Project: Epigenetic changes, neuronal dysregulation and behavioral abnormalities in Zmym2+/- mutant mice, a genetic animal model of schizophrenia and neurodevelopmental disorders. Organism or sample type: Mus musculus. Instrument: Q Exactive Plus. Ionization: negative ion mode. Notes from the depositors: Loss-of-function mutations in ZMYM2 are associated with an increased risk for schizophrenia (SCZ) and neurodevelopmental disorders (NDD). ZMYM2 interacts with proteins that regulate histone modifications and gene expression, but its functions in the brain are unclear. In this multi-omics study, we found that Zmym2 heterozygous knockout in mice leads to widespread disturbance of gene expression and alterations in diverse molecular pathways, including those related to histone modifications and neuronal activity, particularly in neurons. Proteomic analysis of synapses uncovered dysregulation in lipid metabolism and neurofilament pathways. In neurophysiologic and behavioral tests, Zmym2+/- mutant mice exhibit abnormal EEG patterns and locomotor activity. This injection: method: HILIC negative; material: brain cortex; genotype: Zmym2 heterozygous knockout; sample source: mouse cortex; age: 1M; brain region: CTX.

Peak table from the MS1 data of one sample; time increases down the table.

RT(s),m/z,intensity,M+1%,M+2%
187,477.199,4.6e5,-,-
187,303.575,3.6e5,-,-
187,135.034,2.9e5,-,-
187,236.106,2.6e5,-,-
187,386.240,6.8e5,-,-
187,629.458,3.8e5,58,-
187,73.156,3.3e5,-,-
188,422.099,6.8e5,-,-
188,306.243,1.1e6,-,-
188,302.893,3.8e5,-,-
188,282.801,5.6e5,-,-
188,283.725,3.8e5,-,-
188,73.157,3.2e5,-,-
188,72.984,2.8e5,-,-
188,283.732,2.3e5,-,-
188,70.817,2.2e5,-,-
188,76.060,2.0e5,-,-
188,221.155,1.8e5,-,-
188,73.250,1.4e5,-,-
188,363.252,1.4e6,24,-
188,293.176,8.6e5,-,-
188,295.264,8.2e5,-,-
188,365.268,6.3e5,-,-
188,297.244,6.2e5,-,-
188,70.313,5.7e5,-,-
188,461.254,5.2e5,-,-
188,483.273,3.4e5,-,-
188,607.472,2.1e5,-,-
188,281.553,2.0e5,-,-
189,280.791,1.2e6,18,-
189,281.704,8.2e5,24,-
189,271.228,6.7e5,-,-
189,280.945,2.1e5,-,-
189,281.712,3.1e5,-,-
189,277.218,1.3e6,27,-
189,73.030,3.9e5,-,-
189,306.064,1.8e5,-,-
190,115.059,7.5e5,-,-
190,100.040,4.4e5,-,-
190,180.060,1.9e5,-,-
190,242.080,4.0e5,-,-
190,137.032,2.6e5,-,-
190,377.238,2.3e5,-,-
190,239.077,2.0e5,-,-
190,284.257,1.7e5,-,-
191,192.990,2.1e5,-,-
191,208.069,1.8e5,-,-
191,256.633,1.4e5,-,-
191,288.083,1.1e6,-,-
191,137.038,3.1e5,-,-
191,351.221,2.1e5,-,-
191,255.496,2.0e5,-,-
191,236.106,2.3e5,-,-
191,254.837,9.7e5,17,-
191,337.237,9.6e5,24,-
191,93.022,1.9e5,-,-
192,220.009,7.7e5,-,-
192,255.626,6.5e5,-,-
192,251.202,3.4e5,-,-
192,255.634,2.6e5,-,-
192,451.073,1.9e5,-,-
192,165.034,1.8e5,-,-
192,249.186,3.8e5,-,-
192,309.026,3.0e5,-,-
192,342.266,2.6e5,-,-
192,322.093,2.1e5,-,-
192,254.969,1.2e5,-,-
192,173.009,3.4e5,-,-
192,249.977,2.5e5,-,-
192,163.868,1.4e5,-,-
192,246.075,1.2e5,-,-
193,343.228,7.3e5,24,-
193,94.981,6.1e5,-,-
193,93.029,4.4e5,-,-
193,363.075,3.2e5,-,-
193,149.995,1.6e5,-,-
193,124.995,1.3e5,-,-
193,439.091,1.3e5,-,-
193,134.651,1.3e5,-,-
193,154.062,1.3e6,-,-
193,241.218,9.4e5,17,-
193,127.051,9.2e5,-,-
193,391.069,2.4e5,-,-
193,120.012,2.3e5,-,-
193,231.045,2.7e5,-,-
193,312.083,1.6e5,-,-
194,103.055,2.3e5,-,-
194,71.014,2.0e5,-,-
194,90.010,1.5e5,-,-
194,135.027,1.1e6,-,-
194,72.009,2.7e5,-,-
194,135.015,1.9e5,-,-
195,228.205,6.1e5,-,-
195,225.186,2.9e5,-,-
195,183.018,2.2e5,-,-
195,285.072,2.2e5,-,-
195,196.029,1.2e5,-,-
195,127.051,1.4e6,6,-
195,97.988,1.1e6,4,-
195,110.976,6.2e5,-,-
